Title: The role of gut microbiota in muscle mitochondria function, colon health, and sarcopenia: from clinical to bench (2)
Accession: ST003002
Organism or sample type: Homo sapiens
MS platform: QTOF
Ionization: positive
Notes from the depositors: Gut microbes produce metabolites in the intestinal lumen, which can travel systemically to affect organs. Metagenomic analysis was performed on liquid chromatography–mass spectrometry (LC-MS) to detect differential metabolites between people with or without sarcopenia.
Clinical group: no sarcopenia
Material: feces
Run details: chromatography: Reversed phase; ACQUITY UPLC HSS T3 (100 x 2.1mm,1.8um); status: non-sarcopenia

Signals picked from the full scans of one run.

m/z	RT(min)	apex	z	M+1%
207.159	10.61	3.7e2	-	-
374.303	10.62	8.7e2	-	-
427.357	10.62	7.9e2	-	-
575.413	10.67	8.7e2	-	-
327.201	10.67	2.9e2	-	-
661.296	10.68	3.8e2	-	-
602.433	10.70	4.9e2	-	-
239.149	10.71	6.3e2	-	-
283.175	10.71	3.9e2	-	-
660.293	10.72	7.7e2	-	-
400.311	10.72	3.7e2	-	-
151.096	10.75	5.1e2	-	-
94.041	10.75	3.6e2	-	-
620.300	10.75	2.8e2	-	-
377.325	10.77	6.0e2	-	-
350.326	10.78	6.7e2	-	-
89.060	10.78	4.1e2	-	-
355.282	10.80	6.3e2	-	-
195.123	10.80	5.2e2	-	-
459.346	10.84	3.8e2	-	-
602.432	10.88	3.5e2	-	-
362.342	10.90	8.4e2	-	-
163.132	10.91	3.2e2	-	-
322.311	10.92	4.7e2	-	-
279.233	10.92	2.7e2	-	-
600.467	10.93	2.9e2	-	-
207.159	10.93	2.8e2	-	-
446.371	10.94	2.5e2	-	-
637.304	10.99	7.0e2	-	-
659.285	10.99	4.7e2	-	-
575.466	11.04	3.3e2	-	-
353.265	11.04	5.2e2	-	-
429.334	11.05	4.6e2	-	-
469.328	11.06	3.5e2	-	-
158.964	11.06	3.3e2	-	-
597.448	11.07	4.1e2	-	-
279.232	11.07	3.4e2	-	-
663.453	11.08	3.4e2	-	-
672.524	11.09	5.9e2	1	64
716.550	11.09	3.8e2	-	-
571.460	11.09	3.4e2	-	-
94.041	11.10	4.1e2	-	-
459.347	11.11	3.6e2	-	-
424.363	11.12	3.0e2	-	-
347.315	11.14	7.5e2	-	-
585.476	11.14	5.4e2	-	-
561.248	11.18	3.2e2	-	-
107.967	11.19	3.0e2	-	-
283.175	11.20	3.6e2	-	-
487.360	11.20	2.8e2	-	-
391.341	11.20	2.5e2	-	-
239.148	11.21	4.6e2	-	-
409.371	11.21	3.3e2	-	-
364.342	11.22	4.0e2	-	-
589.428	11.23	3.6e2	-	-
195.123	11.24	4.0e2	-	-
545.401	11.24	4.6e2	-	-
89.060	11.25	3.1e2	-	-
348.326	11.27	9.8e2	1	26
497.424	11.27	6.0e2	-	-
501.375	11.29	7.9e2	-	-
413.324	11.29	9.3e2	-	-
443.342	11.29	4.5e2	-	-
487.360	11.31	3.0e2	-	-
151.096	11.32	4.2e2	-	-
399.308	11.32	2.5e2	-	-
441.299	11.34	3.6e2	-	-
185.115	11.37	9.8e2	-	-
205.143	11.38	3.4e2	-	-
600.467	11.38	2.5e2	-	-
226.181	11.41	3.8e2	-	-
158.964	11.45	3.6e2	-	-
328.321	11.46	5.5e2	-	-
394.352	11.47	3.2e2	-	-
205.143	11.48	3.8e2	-	-
107.967	11.48	3.4e2	-	-
512.414	11.49	2.7e2	-	-
468.389	11.50	2.7e2	-	-
399.308	11.51	3.0e2	-	-
663.453	11.53	4.8e2	-	-
425.305	11.53	3.9e2	-	-
469.328	11.54	2.7e2	-	-
165.091	11.54	5.0e2	-	-
455.331	11.56	8.1e2	-	-
408.308	11.56	3.7e2	-	-
244.190	11.56	3.4e2	-	-
228.196	11.57	5.1e2	-	-
447.287	11.57	5.0e2	-	-
226.180	11.57	4.8e2	-	-
457.339	11.58	8.0e2	-	-
479.313	11.58	5.7e2	-	-
675.674	11.58	4.0e2	-	-
455.313	11.61	3.7e2	-	-
87.044	11.63	5.2e2	-	-
457.349	11.63	4.1e2	-	-
413.324	11.63	3.2e2	-	-
445.367	11.68	8.0e2	-	-
485.359	11.68	3.4e2	-	-
94.041	11.70	4.1e2	-	-
396.347	11.70	4.0e2	-	-
529.888	11.71	3.9e2	-	-
383.313	11.71	3.5e2	-	-
469.329	11.75	3.6e2	-	-
429.332	11.77	4.0e2	-	-
611.462	11.82	2.8e2	-	-
496.420	11.82	2.5e2	-	-
94.040	11.90	2.6e2	-	-
284.294	11.93	4.6e2	-	-
87.044	11.93	3.8e2	-	-
429.331	11.93	3.2e2	-	-
487.360	11.95	2.7e2	-	-
570.916	12.04	6.6e2	-	-
101.071	12.04	5.1e2	-	-
130.160	12.04	5.0e2	-	-
457.349	12.05	3.7e2	-	-
399.307	12.05	3.1e2	-	-
469.328	12.06	4.5e2	-	-
487.360	12.07	3.9e2	-	-
184.889	12.08	7.1e2	-	-
244.955	12.08	6.6e2	-	-
158.964	12.08	4.3e2	-	-
94.041	12.08	3.3e2	-	-
278.955	12.12	9.3e2	-	-
436.944	12.13	4.6e2	-	-
82.998	12.14	9.4e2	-	-
354.941	12.14	8.3e2	-	-
480.977	12.14	7.8e2	-	-
578.958	12.14	7.1e2	-	-
381.297	12.14	5.9e2	-	-
141.040	12.14	4.2e2	-	-
556.964	12.15	9.6e2	-	-
457.283	12.15	8.4e2	-	-
187.064	12.15	8.2e2	-	-
175.028	12.15	6.6e2	-	-
342.961	12.15	5.0e2	-	-
512.928	12.16	4.4e2	-	-
514.928	12.16	3.8e2	-	-
345.053	12.16	3.6e2	-	-
200.023	12.16	3.2e2	-	-
590.914	12.17	7.1e2	-	-
418.946	12.17	6.9e2	-	-
812.933	12.17	3.3e2	-	-
199.001	12.17	8.5e2	-	-
315.964	12.17	7.4e2	-	-
102.969	12.17	6.3e2	-	-
532.926	12.17	3.6e2	-	-
278.930	12.17	3.2e2	-	-
592.910	12.17	3.1e2	-	-
200.997	12.17	3.0e2	-	-
434.921	12.18	4.8e2	-	-
100.957	12.18	3.5e2	-	-
292.910	12.18	3.0e2	-	-
356.940	12.20	8.3e2	-	-
374.938	12.20	6.7e2	-	-
99.980	12.21	6.0e2	-	-
82.998	12.22	3.5e2	-	-
456.942	12.22	3.4e2	-	-
278.955	12.27	4.5e2	-	-
344.984	12.27	6.1e2	-	-
130.159	12.28	2.8e2	-	-
186.118	12.32	2.6e2	-	-
272.937	12.34	3.5e2	-	-
216.950	12.36	3.3e2	-	-
80.948	12.40	5.4e2	-	-
133.930	12.40	3.7e2	-	-
87.044	12.41	8.7e2	-	-
74.932	12.41	5.0e2	-	-
100.076	12.41	3.3e2	-	-
205.143	12.42	4.0e2	-	-
107.070	12.43	4.8e2	-	-
89.060	12.47	4.4e2	-	-
98.962	12.47	2.7e2	-	-
338.967	12.50	3.9e2	-	-
102.969	12.59	3.2e2	-	-
175.028	12.60	3.1e2	-	-
82.998	12.61	3.8e2	-	-
115.958	12.62	2.7e2	-	-
107.967	12.63	4.3e2	-	-
89.060	12.66	3.4e2	-	-
159.992	12.67	4.4e2	-	-
74.932	12.67	3.0e2	-	-
142.939	12.76	5.6e2	-	-
218.974	12.78	5.0e2	-	-
194.963	12.81	4.6e2	-	-
61.527	12.92	3.1e2	-	-
87.939	12.93	6.3e2	-	-
116.438	12.94	6.8e2	-	-
153.979	12.94	2.9e2	-	-
100.076	12.95	2.9e2	-	-
144.982	12.96	9.0e2	-	-
90.936	12.98	3.4e2	-	-
100.944	12.99	3.2e2	-	-
127.956	13.00	2.8e2	-	-
234.890	13.01	3.5e2	-	-
146.977	13.01	4.6e2	-	-
90.903	13.03	3.1e2	-	-
100.957	13.06	2.9e2	-	-
108.962	13.07	3.1e2	-	-
81.938	13.10	2.9e2	-	-
218.974	13.10	2.2e2	-	-
